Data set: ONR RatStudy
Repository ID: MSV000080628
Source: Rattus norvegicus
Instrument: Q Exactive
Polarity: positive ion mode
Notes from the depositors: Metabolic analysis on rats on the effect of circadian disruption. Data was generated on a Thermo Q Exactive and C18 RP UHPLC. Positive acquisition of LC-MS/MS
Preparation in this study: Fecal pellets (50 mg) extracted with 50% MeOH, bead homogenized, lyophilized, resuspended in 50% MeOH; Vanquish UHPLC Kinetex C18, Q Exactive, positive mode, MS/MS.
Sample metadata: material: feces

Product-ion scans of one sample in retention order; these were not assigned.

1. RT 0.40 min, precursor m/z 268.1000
* 101.0598 (3)
* 110.0713 (5)
* 136.0618 (100)
* 137.0458 (17)
* 137.0660 (5)
* 139.0501 (3)
* 150.0551 (2)
* 164.0706 (7)
* 208.0605 (25)
* 209.0639 (4)
* 225.1236 (6)

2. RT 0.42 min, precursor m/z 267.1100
* 55.0548 (8)
* 83.0493 (3)
* 84.0810 (2)
* 86.0602 (2)
* 101.0598 (15)
* 121.0759 (3)
* 123.0917 (4)
* 136.0618 (100)
* 149.0710 (6)
* 150.0551 (7)
* 152.0570 (3)
* 164.0707 (24)
* 165.0744 (2)
* 167.0817 (8)
* 208.0605 (82)
* 209.0640 (9)
* 223.1442 (7)
* 248.0668 (4)
* 267.1085 (47)

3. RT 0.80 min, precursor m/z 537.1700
* 91.0573 (8)
* 97.0280 (6)
* 102.0287 (6)
* 140.0684 (100)
* 149.0450 (11)
* 167.0560 (10)
* 179.9159 (6)
* 224.1246 (6)
* 299.0610 (54)
* 300.0626 (13)
* 301.0594 (9)
* 532.0850 (7)

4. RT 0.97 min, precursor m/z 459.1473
* 70.0653 (1)
* 72.0812 (1)
* 86.0964 (1)
* 89.0285 (1)
* 111.1099 (1)
* 259.0787 (2)
* 281.7526 (1)
* 459.1473 (100)

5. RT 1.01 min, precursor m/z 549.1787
* 140.0684 (4)
* 346.8108 (2)
* 457.1308 (3)
* 549.1791 (100)

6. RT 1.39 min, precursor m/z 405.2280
* 70.0658 (5)
* 72.0812 (5)
* 86.0967 (6)
* 114.1030 (3)
* 217.8807 (4)
* 233.8007 (4)
* 405.2242 (100)

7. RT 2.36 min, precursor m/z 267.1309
* 75.0254 (7)
* 126.0916 (3)
* 152.0707 (6)
* 161.0958 (3)
* 165.1024 (87)
* 166.1060 (8)
* 183.1129 (5)
* 189.1037 (3)
* 200.0738 (3)
* 207.1142 (100)
* 208.1175 (14)
* 221.1160 (3)
* 225.1237 (25)
* 226.1262 (3)
* 239.9655 (6)
* 249.1146 (8)

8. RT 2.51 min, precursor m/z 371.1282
* 83.0857 (2)
* 88.0759 (3)
* 126.0913 (6)
* 148.0757 (11)
* 166.0864 (100)
* 167.0898 (9)
* 228.0876 (2)
* 273.1601 (4)
* 291.1699 (10)
* 292.1732 (2)

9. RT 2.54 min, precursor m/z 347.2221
* 81.0702 (25)
* 85.0650 (11)
* 91.0543 (11)
* 93.0699 (17)
* 95.0857 (23)
* 105.0700 (19)
* 107.0856 (18)
* 119.0855 (19)
* 121.1013 (16)
* 123.0804 (15)
* 131.0854 (19)
* 133.1013 (27)
* 135.1167 (11)
* 145.1011 (20)
* 147.1169 (18)
* 157.1013 (18)
* 159.1172 (16)
* 161.0963 (11)
* 171.1165 (14)
* 175.1120 (11)
* 176.0710 (11)
* 204.0656 (27)
* 253.1952 (32)
* 271.2049 (11)
* 299.2011 (11)
* 311.2004 (19)
* 329.2110 (17)
* 347.2227 (100)

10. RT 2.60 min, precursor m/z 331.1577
* 81.0702 (11)
* 83.0858 (5)
* 85.0651 (5)
* 93.0700 (7)
* 95.0856 (9)
* 105.0699 (9)
* 107.0855 (8)
* 109.1013 (5)
* 119.0854 (8)
* 121.1013 (5)
* 126.0914 (6)
* 131.0855 (8)
* 133.1011 (6)
* 143.0857 (5)
* 145.1014 (8)
* 147.1169 (9)
* 149.0599 (7)
* 149.0961 (5)
* 157.1016 (6)
* 171.1164 (5)
* 209.1331 (5)
* 249.1654 (6)
* 253.1958 (5)
* 267.1738 (12)
* 285.1840 (12)
* 295.2038 (8)
* 313.2149 (11)
* 331.1615 (100)

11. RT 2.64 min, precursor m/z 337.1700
* 83.0857 (3)
* 94.0652 (3)
* 122.0964 (2)
* 124.0757 (10)
* 126.0913 (7)
* 136.0757 (10)
* 148.0757 (6)
* 150.0914 (10)
* 152.0704 (2)
* 154.0865 (3)
* 164.0707 (100)
* 165.0741 (10)
* 166.0864 (11)
* 182.0812 (97)
* 183.0847 (10)
* 194.0811 (6)
* 212.0920 (2)
* 231.1494 (2)
* 273.1595 (3)
* 275.1752 (2)
* 291.1695 (2)
* 319.1601 (4)

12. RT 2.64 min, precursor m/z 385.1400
* 110.0270 (3)
* 120.0807 (4)
* 124.0757 (15)
* 180.1020 (100)
* 181.1053 (11)
* 196.0969 (4)
* 303.1697 (28)
* 304.1729 (6)

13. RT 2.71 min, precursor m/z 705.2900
* 70.0654 (7)
* 86.0964 (5)
* 124.0755 (5)
* 166.0859 (2)
* 180.1019 (100)
* 181.1051 (11)
* 182.0815 (2)
* 196.0972 (8)
* 303.1697 (36)
* 304.1736 (8)
* 305.1859 (7)
* 306.1892 (2)
* 339.1212 (3)
* 379.1190 (2)

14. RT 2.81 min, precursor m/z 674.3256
* 84.0428 (6)
* 86.0948 (4)
* 101.0690 (14)
* 126.0893 (4)
* 130.0631 (6)
* 132.0997 (5)
* 159.0917 (4)
* 164.0708 (5)
* 180.1017 (5)
* 182.0812 (8)
* 183.1130 (3)
* 204.0632 (23)
* 269.1396 (5)
* 270.1226 (6)
* 285.1593 (6)
* 287.1484 (4)
* 297.1311 (3)
* 298.1164 (5)
* 315.1431 (3)
* 336.1416 (11)
* 343.1652 (31)
* 344.1728 (91)
* 345.1763 (23)
* 346.1789 (4)
* 361.1739 (100)
* 362.1769 (18)
* 426.1770 (5)
* 469.2575 (3)

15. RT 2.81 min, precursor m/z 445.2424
* 72.0811 (18)
* 126.0914 (4)
* 137.0597 (14)
* 141.0658 (77)
* 142.0698 (5)
* 179.0704 (5)
* 180.1020 (100)
* 181.1056 (10)
* 250.1437 (28)
* 251.1471 (4)
* 267.1702 (20)
* 268.1725 (3)
* 301.1175 (2)
* 305.1853 (4)

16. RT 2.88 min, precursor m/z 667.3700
* 70.0655 (3)
* 86.0964 (3)
* 164.0707 (3)
* 178.0842 (5)
* 180.1027 (4)
* 182.0809 (5)
* 190.0839 (12)
* 202.0842 (4)
* 204.0627 (3)
* 305.1852 (3)
* 327.1674 (34)
* 328.1710 (6)
* 345.1786 (100)
* 346.1817 (17)
* 361.1736 (9)
* 362.1779 (8)

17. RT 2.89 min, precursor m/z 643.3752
* 86.0965 (4)
* 95.0855 (3)
* 108.0807 (5)
* 120.0808 (2)
* 124.0751 (3)
* 138.0915 (12)
* 166.0864 (38)
* 167.0905 (3)
* 168.1019 (8)
* 180.1020 (100)
* 181.1052 (9)
* 182.0813 (3)
* 196.0975 (4)
* 245.1649 (17)
* 246.1682 (3)
* 287.1764 (2)
* 305.1853 (99)
* 306.1886 (18)
* 321.1729 (2)

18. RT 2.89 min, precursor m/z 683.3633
* 86.0966 (2)
* 148.0733 (3)
* 164.0707 (5)
* 182.0811 (10)
* 204.0632 (20)
* 327.1672 (4)
* 345.1791 (7)
* 361.1736 (100)
* 362.1772 (18)

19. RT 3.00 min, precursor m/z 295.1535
* 81.0701 (8)
* 93.0699 (5)
* 95.0854 (6)
* 105.0698 (5)
* 119.0859 (4)
* 131.0858 (4)
* 143.0854 (7)
* 145.1015 (6)
* 157.1013 (4)
* 159.1170 (7)
* 161.1328 (4)
* 171.1172 (10)
* 173.0963 (9)
* 175.0761 (6)
* 175.1119 (18)
* 185.1326 (18)
* 189.1273 (10)
* 195.1167 (10)
* 203.1434 (30)
* 204.1462 (5)
* 213.1277 (20)
* 231.1381 (100)
* 231.1708 (5)
* 232.1417 (16)
* 249.1481 (22)
* 259.1320 (14)
* 277.1416 (10)
* 278.1754 (4)

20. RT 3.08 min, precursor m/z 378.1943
* 110.0714 (2)
* 119.0856 (2)
* 133.1011 (9)
* 145.1012 (4)
* 156.0769 (4)
* 159.1169 (4)
* 215.1797 (100)
* 216.1830 (19)
* 261.1848 (5)
* 281.1145 (3)
* 297.1512 (18)
* 298.1547 (4)
* 343.1575 (5)
* 361.1081 (5)

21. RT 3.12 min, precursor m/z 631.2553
* 92.0495 (2)
* 108.0444 (6)
* 156.0114 (21)
* 156.0769 (20)
* 218.0229 (4)
* 245.1032 (6)
* 311.0802 (100)
* 312.0830 (13)

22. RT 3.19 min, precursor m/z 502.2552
* 81.0701 (3)
* 107.0854 (2)
* 109.1012 (4)
* 124.0755 (2)
* 140.0681 (3)
* 148.0757 (6)
* 180.1021 (5)
* 194.0813 (12)
* 209.1047 (77)
* 210.1118 (25)
* 211.1158 (2)
* 273.1597 (5)
* 301.1539 (7)
* 333.1806 (100)
* 334.1841 (21)
* 345.1447 (36)
* 346.1485 (8)
* 348.1306 (6)
* 377.2841 (5)
* 395.2945 (9)
* 396.2983 (3)
* 413.3056 (10)
* 414.3093 (3)
* 431.3159 (4)
* 470.2298 (3)

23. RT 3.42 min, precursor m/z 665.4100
* 83.0856 (3)
* 126.0913 (5)
* 140.0680 (6)
* 145.1015 (12)
* 175.1118 (28)
* 180.1020 (29)
* 206.1178 (16)
* 233.1289 (5)
* 251.1390 (96)
* 251.1780 (23)
* 252.1833 (5)
* 253.1947 (5)
* 269.1898 (100)
* 270.1927 (18)
* 271.2048 (6)
* 289.1546 (11)
* 297.1847 (18)
* 298.1876 (5)
* 303.1687 (4)
* 315.1664 (8)
* 315.1979 (29)
* 316.1998 (7)
* 333.2065 (4)
* 357.1820 (6)
* 374.2067 (11)
* 447.3481 (4)
* 524.2740 (4)
* 649.3600 (5)

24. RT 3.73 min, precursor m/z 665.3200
* 79.0543 (3)
* 84.0808 (3)
* 93.0702 (3)
* 140.0682 (21)
* 148.0732 (14)
* 180.1023 (13)
* 232.0948 (4)
* 261.1474 (3)
* 269.1897 (3)
* 297.1570 (10)
* 301.1401 (3)
* 311.1353 (3)
* 315.1302 (4)
* 315.1670 (100)
* 315.1951 (4)
* 316.1714 (19)
* 320.1472 (8)
* 327.1668 (3)
* 331.1617 (3)
* 333.2030 (3)
* 333.2423 (83)
* 334.2459 (15)
* 357.1778 (8)
* 370.1740 (28)
* 371.1767 (6)
* 454.1954 (29)
* 455.1822 (19)
* 665.3130 (25)

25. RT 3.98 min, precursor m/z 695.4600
* 159.0806 (9)
* 185.0962 (2)
* 203.1065 (14)
* 217.0860 (2)
* 237.1633 (4)
* 251.1794 (8)
* 255.2101 (2)
* 267.1742 (11)
* 269.1897 (25)
* 270.1932 (5)
* 283.1688 (19)
* 284.1719 (3)
* 285.1480 (8)
* 285.1838 (3)
* 297.1845 (4)
* 313.1791 (40)
* 314.1829 (8)
* 315.1952 (37)
* 316.1985 (7)
* 329.1745 (15)
* 329.2450 (4)
* 330.1779 (3)
* 331.1900 (100)
* 332.1917 (18)
* 345.1701 (6)
* 346.2069 (4)
* 447.3483 (3)

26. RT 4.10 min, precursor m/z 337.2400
* 81.0701 (94)
* 93.0701 (62)
* 95.0856 (97)
* 105.0699 (50)
* 107.0856 (92)
* 109.1012 (100)
* 119.0858 (51)
* 121.1011 (85)
* 123.1168 (43)
* 131.0855 (47)
* 133.1011 (49)
* 135.1169 (54)
* 139.1115 (91)
* 145.1008 (60)
* 147.1171 (65)
* 149.1329 (73)
* 153.0909 (98)
* 159.1168 (70)
* 175.1489 (44)
* 189.1271 (47)
* 255.2106 (82)
* 273.2210 (84)
* 289.1070 (53)
* 291.2315 (50)
* 301.2151 (97)
* 319.1895 (44)
* 319.2306 (84)
* 321.1326 (43)

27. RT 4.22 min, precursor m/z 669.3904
* 83.0856 (6)
* 108.0810 (5)
* 126.0913 (15)
* 150.0914 (29)
* 164.1071 (23)
* 166.0860 (18)
* 168.1020 (34)
* 180.1019 (9)
* 192.1019 (32)
* 210.1125 (40)
* 211.1153 (2)
* 216.1021 (4)
* 234.1125 (55)
* 235.1162 (6)
* 252.1229 (100)
* 253.1260 (12)
* 275.1754 (6)
* 293.1854 (23)
* 294.1894 (4)
* 317.1853 (15)
* 335.1959 (24)
* 336.2000 (4)
* 345.1811 (6)
* 359.1967 (13)
* 377.2073 (37)
* 378.2112 (7)
* 470.2639 (5)
* 595.3507 (2)

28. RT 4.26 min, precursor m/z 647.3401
* 73.0289 (3)
* 81.0699 (3)
* 89.0598 (3)
* 93.0698 (2)
* 95.0853 (4)
* 109.1008 (2)
* 121.1008 (3)
* 133.0858 (4)
* 133.1006 (3)
* 140.0681 (41)
* 148.0736 (14)
* 151.0758 (2)
* 180.1017 (9)
* 191.1069 (2)
* 204.0993 (3)
* 297.1569 (8)
* 313.1531 (17)
* 314.1549 (3)
* 315.1303 (2)
* 315.1670 (73)
* 315.2018 (4)
* 316.1721 (12)
* 329.1833 (100)
* 330.1882 (16)
* 355.1624 (10)
* 401.6515 (2)
* 442.1021 (2)
* 647.3404 (22)

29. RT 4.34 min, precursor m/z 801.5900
* 180.1019 (100)
* 305.1846 (7)
* 355.2635 (22)
* 356.2679 (6)
* 373.2744 (13)
* 374.2752 (4)

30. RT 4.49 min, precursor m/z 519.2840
* 107.0491 (2)
* 108.0808 (12)
* 123.0440 (3)
* 126.0913 (3)
* 135.0440 (12)
* 150.0914 (9)
* 168.1020 (100)
* 169.1054 (9)
* 180.1019 (4)
* 227.1068 (28)
* 228.1101 (4)
* 275.1751 (8)
* 293.1855 (55)
* 294.1886 (9)

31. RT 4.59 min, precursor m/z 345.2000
* 81.0700 (3)
* 95.0856 (3)
* 119.0855 (2)
* 147.1169 (3)
* 173.0961 (4)
* 183.0807 (3)
* 187.1117 (36)
* 188.1150 (4)
* 189.1273 (5)
* 202.0837 (3)
* 207.1171 (3)
* 224.1193 (4)
* 225.1275 (24)
* 226.1311 (4)
* 267.1741 (100)
* 268.1773 (23)
* 327.1953 (29)
* 328.1988 (7)

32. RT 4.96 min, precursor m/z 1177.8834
* 81.0700 (3)
* 95.0855 (2)
* 121.1011 (2)
* 135.1167 (4)
* 147.1166 (3)
* 149.1324 (3)
* 161.1324 (3)
* 163.1481 (3)
* 175.1480 (4)
* 181.1222 (2)
* 189.1635 (3)
* 195.1378 (4)
* 203.1794 (2)
* 215.1794 (6)
* 221.1536 (4)
* 229.1949 (3)
* 243.2105 (4)
* 247.1690 (3)
* 261.1844 (2)
* 275.2000 (3)
* 321.2573 (4)
* 339.2682 (12)
* 340.2716 (2)
* 357.2788 (100)
* 358.2821 (18)
* 375.2891 (6)

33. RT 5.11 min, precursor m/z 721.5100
* 81.0700 (3)
* 107.0854 (2)
* 187.1117 (49)
* 188.1153 (5)
* 227.1435 (3)
* 269.1897 (5)
* 315.1952 (100)
* 316.1987 (20)
* 371.2948 (2)

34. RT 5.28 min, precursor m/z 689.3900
* 57.0704 (36)
* 59.0496 (55)
* 67.0547 (38)
* 71.0859 (44)
* 81.0700 (58)
* 89.0598 (100)
* 93.0700 (42)
* 95.0855 (75)
* 97.1012 (38)
* 99.0806 (49)
* 107.0855 (46)
* 109.1013 (62)
* 119.0857 (41)
* 121.1012 (48)
* 125.0958 (53)
* 133.0858 (50)
* 133.1012 (42)
* 135.1168 (40)
* 147.1171 (57)
* 149.0958 (45)
* 151.1119 (37)
* 187.1113 (56)
* 275.2000 (36)
* 277.2154 (50)
* 291.1948 (43)
* 297.1844 (40)
* 315.1948 (73)
* 355.1877 (52)

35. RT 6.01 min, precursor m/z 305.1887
* 73.0652 (4)
* 83.0857 (4)
* 89.0600 (2)
* 91.0255 (2)
* 113.0597 (21)
* 114.0638 (2)
* 126.0910 (9)
* 127.0393 (2)
* 180.1020 (100)
* 181.1048 (14)
* 292.8351 (3)

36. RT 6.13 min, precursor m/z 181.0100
* 57.9353 (3)
* 73.0651 (10)
* 98.0601 (3)
* 98.9615 (9)
* 111.9686 (6)
* 114.9561 (2)
* 116.9719 (100)
* 117.0911 (7)
* 125.9722 (4)
* 136.0869 (2)
* 139.0874 (2)
* 139.0980 (5)
* 139.9879 (87)
* 140.0817 (5)
* 140.9959 (17)
* 148.9615 (2)
* 164.0819 (16)

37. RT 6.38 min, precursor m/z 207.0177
* 59.0497 (3)
* 73.0651 (34)
* 99.8697 (2)
* 115.9642 (100)
* 116.0526 (8)
* 124.0868 (4)
* 133.9747 (23)
* 149.0706 (8)
* 156.9905 (5)
* 165.1135 (22)
* 165.9910 (10)
* 166.0972 (8)
* 184.0014 (13)
* 187.8753 (3)
* 195.0715 (2)
* 207.0171 (2)

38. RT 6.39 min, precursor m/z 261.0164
* 152.9850 (8)
* 153.9925 (5)
* 170.9957 (20)
* 176.0005 (36)
* 194.0107 (100)
* 219.9893 (8)
* 224.2286 (6)
* 238.0012 (33)

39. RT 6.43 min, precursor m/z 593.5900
* 89.0596 (3)
* 93.9576 (2)
* 119.0756 (3)
* 129.8888 (2)
* 194.9688 (3)
* 264.8079 (3)
* 278.0616 (2)
* 309.3259 (28)
* 310.3087 (100)
* 311.3130 (19)
* 327.3358 (23)
* 593.5911 (4)

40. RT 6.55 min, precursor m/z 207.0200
* 59.0496 (5)
* 73.0651 (19)
* 115.9641 (100)
* 116.0527 (2)
* 116.9719 (2)
* 133.9746 (25)
* 149.0709 (6)
* 156.9909 (7)
* 165.1138 (14)
* 165.9907 (8)
* 166.0972 (8)
* 184.0016 (14)

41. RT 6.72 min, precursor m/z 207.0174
* 73.0651 (20)
* 115.9641 (100)
* 116.0529 (4)
* 124.0872 (3)
* 133.9746 (21)
* 149.0707 (5)
* 156.9908 (6)
* 165.1134 (12)
* 165.9916 (10)
* 166.0971 (6)
* 184.0014 (15)

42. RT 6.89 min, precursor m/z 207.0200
* 59.0496 (2)
* 73.0651 (17)
* 115.9641 (100)
* 116.0526 (2)
* 116.9721 (2)
* 133.9747 (25)
* 149.0716 (5)
* 156.9910 (6)
* 165.1135 (13)
* 165.9913 (11)
* 166.0977 (6)
* 184.0018 (14)

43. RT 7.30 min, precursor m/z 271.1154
* 64.0917 (4)
* 103.0386 (8)
* 158.8828 (5)
* 175.0646 (5)
* 271.1146 (100)

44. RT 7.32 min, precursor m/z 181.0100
* 57.9353 (3)
* 98.9613 (9)
* 114.9560 (2)
* 116.9719 (100)
* 117.9797 (3)
* 125.9722 (5)
* 138.1026 (3)
* 139.9879 (87)
* 140.9959 (16)
* 148.9619 (4)
* 164.0813 (2)

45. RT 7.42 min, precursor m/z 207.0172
* 73.0651 (39)
* 78.0369 (2)
* 82.8970 (2)
* 83.0605 (4)
* 115.9640 (100)
* 116.0526 (3)
* 124.0871 (15)
* 133.0873 (3)
* 133.9746 (24)
* 147.0804 (6)
* 148.0870 (4)
* 149.0597 (31)
* 149.0710 (12)
* 149.1075 (3)
* 150.0667 (4)
* 156.9905 (6)
* 165.0772 (5)
* 165.1133 (37)
* 165.9913 (9)
* 166.0981 (20)
* 166.1094 (4)
* 175.1514 (2)
* 184.0011 (17)
* 190.0974 (13)

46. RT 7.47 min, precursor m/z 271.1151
* 64.9779 (2)
* 87.9912 (2)
* 90.9765 (9)
* 98.9267 (2)
* 100.0133 (2)
* 135.0029 (15)
* 162.9978 (20)
* 184.8894 (4)
* 225.1103 (3)
* 271.1149 (100)

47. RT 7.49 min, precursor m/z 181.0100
* 57.9353 (3)
* 73.0651 (3)
* 98.9612 (9)
* 114.9563 (3)
* 116.9719 (100)
* 121.0648 (3)
* 125.9723 (5)
* 138.1024 (3)
* 139.9879 (85)
* 140.0818 (2)
* 140.9958 (17)
* 148.9621 (3)
* 164.0823 (3)

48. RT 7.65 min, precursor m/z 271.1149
* 64.9777 (2)
* 90.9766 (7)
* 97.0551 (1)
* 135.0028 (26)
* 162.9980 (20)
* 184.8893 (4)
* 225.1099 (2)
* 230.1405 (2)
* 271.1148 (100)

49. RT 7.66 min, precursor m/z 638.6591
* 61.9437 (3)
* 64.9777 (8)
* 75.1078 (3)
* 88.0650 (3)
* 103.8511 (3)
* 309.3261 (44)
* 310.3091 (100)
* 311.3147 (28)
* 327.3369 (27)
* 328.3396 (5)
* 553.6168 (4)
* 593.5959 (7)

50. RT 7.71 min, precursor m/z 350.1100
* 210.0087 (3)
* 227.0354 (7)
* 228.0192 (4)
* 229.0145 (5)
* 251.0350 (2)
* 268.0615 (100)
* 269.0648 (13)
* 309.0877 (42)
* 310.0917 (7)

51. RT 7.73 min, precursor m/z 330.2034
* 83.0605 (9)
* 124.0870 (78)
* 125.0710 (4)
* 125.0906 (5)
* 148.0869 (12)
* 165.1136 (67)
* 166.0976 (17)
* 166.1167 (6)
* 207.1241 (100)
* 208.1274 (11)
* 226.8778 (4)
* 230.1399 (6)
* 244.8887 (3)
* 264.8712 (2)
* 266.8729 (8)
* 284.8835 (5)
